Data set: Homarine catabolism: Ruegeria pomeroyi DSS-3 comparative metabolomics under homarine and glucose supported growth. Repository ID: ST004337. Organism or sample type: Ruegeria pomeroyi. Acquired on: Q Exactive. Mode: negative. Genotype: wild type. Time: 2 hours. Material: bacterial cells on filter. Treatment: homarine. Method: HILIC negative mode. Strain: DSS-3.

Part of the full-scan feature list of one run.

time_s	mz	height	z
240	122.966	3.7e4	-
241	61.017	1.6e5	-
241	89.013	7.4e4	-
241	156.056	6.2e4	-
241	173.046	5.4e4	-
241	166.061	4.7e4	-
241	164.082	4.7e4	-
241	123.019	4.6e4	-
241	195.905	4.3e4	-
242	111.019	1.4e5	-
242	155.946	7.9e4	-
242	258.921	6.0e4	-
242	126.030	4.3e4	-
242	286.912	4.3e4	-
243	232.924	2.8e5	-
243	272.883	3.7e4	-
244	156.943	6.3e4	-
244	84.044	5.1e4	-
244	121.003	4.4e4	-
245	115.006	6.1e4	-
245	135.030	4.1e4	-
245	184.062	3.9e4	-
247	140.985	4.6e4	-
247	116.034	4.6e4	-
247	88.987	4.0e4	-
248	148.062	5.1e4	-
249	286.912	3.5e4	-
250	202.073	7.1e4	-
250	152.046	6.5e4	-
250	216.089	5.9e4	-
250	138.030	5.5e4	-
250	210.078	4.8e4	-
251	208.934	7.9e4	-
252	133.040	5.5e4	-
252	118.004	5.3e4	-
252	158.046	3.7e4	-
253	61.017	9.3e4	-
253	76.011	4.9e4	-
256	129.091	8.7e4	-
256	72.008	4.1e4	-
257	283.637	5.2e4	-
257	134.972	4.3e4	-
257	112.014	5.6e4	-
257	61.037	5.6e4	-
257	88.987	4.7e4	-
258	134.046	1.2e5	-
258	80.011	5.6e4	-
258	139.050	3.9e4	-
259	93.008	1.9e5	-
259	164.046	4.6e4	-
260	123.962	3.5e4	-
262	141.000	1.1e5	-
263	126.904	2.1e5	-
264	227.201	1.1e5	-
265	114.935	4.9e4	-
266	133.051	4.3e5	-
266	82.029	3.8e5	-
266	134.035	3.8e5	-
266	66.009	3.7e5	-
266	110.035	3.6e5	-
266	65.997	3.6e5	-
266	124.051	3.3e5	-
266	107.024	2.7e5	-
266	95.024	2.6e5	-
266	111.055	2.4e5	-
266	99.019	2.1e5	-
266	108.056	2.0e5	-
266	97.039	2.0e5	-
266	108.019	1.9e5	-
266	96.055	1.8e5	-
266	69.008	1.6e5	-
266	161.082	1.5e5	-
266	123.067	1.4e5	-
266	96.008	1.3e5	-
266	107.037	1.2e5	-
266	160.062	1.1e5	-
266	104.024	1.1e5	-
266	109.051	8.3e4	-
266	98.035	7.9e4	-
266	94.029	7.8e4	-
266	87.008	7.5e4	-
266	108.038	6.9e4	-
266	61.026	5.0e4	-
267	210.059	2.0e5	-
267	214.080	1.7e5	-
267	61.998	1.0e5	-
267	94.003	5.0e4	-
268	126.904	2.7e5	-
268	226.902	5.5e4	-
268	314.930	5.5e4	-
268	228.069	4.2e4	-
269	105.045	4.0e5	-
269	148.051	3.6e5	-
269	122.035	2.4e5	-
269	90.009	1.9e5	-
269	116.024	1.6e5	-
269	76.987	1.4e5	-
269	146.035	1.2e5	-
269	82.048	1.0e5	-
269	158.046	7.9e4	-
269	120.019	6.6e4	-
269	140.985	5.3e4	-
269	140.045	4.1e4	-
270	63.991	2.1e5	-
270	177.077	1.8e5	-
270	61.115	1.4e5	-
270	95.975	4.4e4	-
271	313.931	2.4e5	-
271	205.159	2.3e5	-
271	92.049	1.2e5	-
271	237.950	5.8e4	-
271	148.112	5.7e4	-
271	128.009	5.0e4	-
272	61.016	1.9e5	-
272	147.962	1.2e5	-
272	236.951	7.6e4	-
272	248.080	5.9e4	-
273	146.965	3.7e5	-
273	473.283	1.2e5	-
273	160.051	1.0e5	-
273	72.008	6.9e4	-
273	339.200	4.3e4	-
274	61.017	2.3e5	-
275	132.019	7.0e4	-
276	61.036	1.1e5	-
276	273.077	4.6e4	-
277	119.024	8.3e4	-
277	142.040	5.7e4	-
278	131.035	3.5e5	-
278	147.067	3.1e5	-
278	118.040	3.1e5	-
278	171.067	3.1e5	-
278	157.051	2.7e5	-
278	175.062	1.9e5	-
278	156.056	5.0e4	-
278	163.062	4.4e5	-
278	122.035	2.6e5	-
278	162.066	2.0e5	-
278	173.082	1.7e5	-
278	121.040	1.6e5	-
278	164.065	1.3e5	-
278	178.080	1.0e5	-
278	173.046	9.2e4	-
278	123.019	7.6e4	-
278	210.078	6.9e4	-
278	109.051	6.2e4	-
278	146.054	6.0e4	-
278	225.089	5.9e4	-
278	148.062	5.4e4	-
278	95.060	5.4e4	-
278	191.057	5.3e4	-
278	157.012	5.0e4	-
278	79.029	4.6e4	-
279	196.062	4.0e4	-
280	261.096	1.9e5	-
280	180.093	1.7e5	-
280	189.077	1.5e5	-
280	180.089	8.6e4	-
280	226.899	5.4e4	-
280	142.050	5.4e4	-
281	135.097	1.0e5	-
282	329.085	1.9e5	-
284	76.011	5.3e4	-
284	115.006	5.1e4	-
286	175.062	3.9e5	-
286	97.039	3.5e5	-
286	108.055	3.4e5	-
286	177.077	3.4e5	-
286	134.071	3.4e5	-
286	162.066	3.1e5	-
286	149.046	2.7e5	-
286	84.019	2.7e5	-
286	202.073	2.7e5	-
286	67.029	2.6e5	-
286	98.024	2.5e5	-
286	108.019	2.5e5	-
286	162.078	2.0e5	-
286	125.035	2.0e5	-
286	111.019	2.0e5	-
286	69.008	1.9e5	-
286	200.094	1.9e5	-
286	113.034	1.7e5	-
286	164.046	1.7e5	-
286	216.089	1.7e5	-
286	161.046	1.6e5	-
286	152.046	1.6e5	-
286	173.046	1.6e5	-
286	184.062	1.5e5	-
286	135.055	1.5e5	-
286	99.055	1.5e5	-
286	127.050	1.4e5	-
286	133.040	1.4e5	-
286	104.024	1.3e5	-
286	188.093	1.3e5	-
286	165.077	1.3e5	-
286	164.082	1.2e5	-
286	126.030	1.0e5	-
286	85.040	9.2e4	-
286	72.992	8.5e4	-
286	117.019	7.4e4	-
286	132.019	6.6e4	-
286	87.019	3.6e4	-
288	312.095	9.2e4	-
289	135.049	1.6e5	-
290	146.024	3.9e4	-
291	82.029	4.3e5	-
291	130.040	4.3e5	-
291	110.035	3.9e5	-
291	159.067	3.3e5	-
291	157.051	3.2e5	-
291	138.066	2.6e5	-
291	146.071	2.1e5	-
291	96.055	2.0e5	-
291	144.056	1.7e5	-
291	198.078	1.7e5	-
291	162.078	1.7e5	-
291	137.035	1.1e5	-
291	119.060	1.1e5	-
291	187.062	1.1e5	-
291	158.072	7.6e4	-
291	148.062	7.6e4	-
291	183.067	7.3e4	-
291	229.084	4.2e4	-
292	174.078	1.2e5	-
292	201.089	6.1e4	-
292	191.093	5.0e4	-
292	258.921	4.3e4	-
292	79.029	4.0e4	-
293	474.286	3.9e4	-
294	266.090	2.1e5	-
294	311.169	8.9e4	-
295	66.008	3.4e5	-
295	186.078	3.0e5	-
295	122.035	2.9e5	-
295	90.009	2.3e5	-
295	173.082	2.0e5	-
295	93.008	2.0e5	-
295	172.062	1.9e5	-
295	69.008	1.5e5	-
295	89.013	1.3e5	-
295	146.035	1.2e5	-
295	76.987	9.9e4	-
295	185.082	9.8e4	-
295	156.056	8.7e4	-
295	151.062	8.1e4	-
295	120.019	7.6e4	-
295	147.030	6.2e4	-
295	227.105	4.9e4	-
295	166.061	4.8e4	-
295	239.105	4.6e4	-
295	190.073	9.5e4	-
295	404.033	9.1e4	-
295	94.029	6.0e4	-
295	128.009	5.3e4	-
296	123.066	1.2e5	-
296	135.043	7.7e4	-
296	477.178	3.8e4	-
297	199.170	1.2e5	-
297	80.011	5.1e4	-
299	72.992	4.1e4	-
299	272.883	3.8e4	-
300	288.071	7.2e4	-
300	234.921	4.1e4	-
301	302.066	6.1e4	-
301	311.902	4.0e4	-
302	61.004	6.0e4	-
303	79.956	5.9e4	-
303	115.039	5.3e4	-
304	123.965	3.5e4	-
305	92.032	4.8e4	-
305	174.067	4.1e4	-
305	78.918	4.0e4	-
306	84.044	5.0e4	-
306	206.163	4.1e4	-
308	80.916	4.6e4	-
309	134.972	4.6e4	-
310	226.895	5.7e4	-
310	174.961	3.6e4	-
310	294.179	3.6e4	-
311	147.030	4.3e4	-
311	200.057	4.1e4	-
311	228.089	3.9e4	-
311	196.062	3.5e4	-
312	105.045	3.1e5	-
312	95.983	7.0e4	-
312	142.040	4.0e4	-
313	121.051	3.9e5	-
313	66.008	3.5e5	-
313	163.062	3.1e5	-
313	131.035	3.0e5	-
313	122.035	2.7e5	-
313	147.067	2.5e5	-
313	100.945	1.7e5	-
313	173.082	1.6e5	-
313	116.024	1.3e5	-
313	93.008	1.3e5	-
313	172.062	1.2e5	-
313	89.013	1.1e5	-
313	123.067	1.0e5	-
313	158.046	8.5e4	-
313	104.024	8.0e4	-
313	160.062	7.3e4	-
313	216.088	7.2e4	-
313	94.040	7.0e4	-
313	93.000	7.0e4	-
313	135.030	6.2e4	-
313	183.067	6.1e4	-
313	138.030	5.1e4	-
313	79.029	4.8e4	-
313	150.030	4.5e4	-
313	114.935	4.5e4	-
313	119.035	4.3e4	-
314	89.023	1.3e5	-
314	156.056	7.2e4	-
315	94.029	4.3e4	-
316	133.051	3.3e5	-
316	109.051	8.2e4	-
316	204.089	6.8e4	-
316	213.089	5.9e4	-
316	164.046	5.7e4	-
316	176.082	5.4e4	-
316	201.089	5.0e4	-
316	95.060	4.5e4	-
316	265.157	4.1e4	-
317	157.011	3.6e4	-
319	226.890	4.3e4	-
319	87.019	4.0e4	-
319	61.027	3.8e4	-
320	98.035	5.9e4	-
320	332.884	4.1e4	-
321	164.071	2.3e5	-
321	61.017	1.6e5	-
321	312.899	3.8e4	-
321	126.904	3.7e4	-
321	268.946	3.7e4	-
322	292.891	1.2e5	-
322	233.924	4.6e4	-
323	214.080	1.4e5	-
324	126.030	5.6e4	-
324	151.062	5.0e4	-
324	149.082	4.5e4	-
324	117.928	4.1e4	-
324	206.163	3.9e4	-
325	191.093	5.6e4	-
325	129.029	3.8e4	-
326	130.040	3.4e5	-
326	105.045	3.4e5	-
326	159.067	2.3e5	-
326	175.062	1.4e5	-
326	90.009	1.2e5	-
326	225.089	8.0e4	-
326	158.071	7.5e4	-
326	184.062	6.7e4	-
326	109.051	6.5e4	-
326	112.014	5.9e4	-
326	195.905	4.2e4	-
326	286.912	3.5e4	-
327	243.100	3.7e4	-
327	239.105	3.7e4	-
327	143.035	3.5e4	-
328	172.121	6.0e4	-
328	234.921	4.7e4	-
328	258.921	4.5e4	-
328	213.088	4.4e4	-
328	166.061	3.8e4	-
331	99.019	1.8e5	-
331	108.056	1.7e5	-
331	76.987	6.7e4	-
331	116.034	6.0e4	-
331	84.027	6.0e4	-
331	85.039	5.5e4	-
331	151.061	4.1e4	-
332	115.075	1.5e5	-
332	61.026	4.0e4	-
333	310.902	1.5e5	-
333	248.080	5.0e4	-
333	72.008	4.5e4	-
334	89.023	9.9e4	-
334	155.946	8.4e4	-
335	112.039	4.9e4	-
335	283.629	3.6e4	-
336	203.093	5.0e4	-
336	85.039	4.5e4	-
337	61.016	2.3e5	-
337	311.902	4.4e4	-
338	206.162	4.5e4	-
339	61.017	1.3e5	-
339	110.024	5.1e4	-
340	235.121	1.7e5	-
340	248.973	1.3e5	-
340	76.011	5.6e4	-
341	80.011	5.5e4	-
341	117.018	4.6e4	-
341	85.998	4.2e4	-
342	214.080	1.5e5	-
343	238.128	6.1e4	-
344	114.935	4.4e4	-
344	132.019	3.6e4	-
345	78.966	1.2e5	-
345	61.003	5.9e4	-
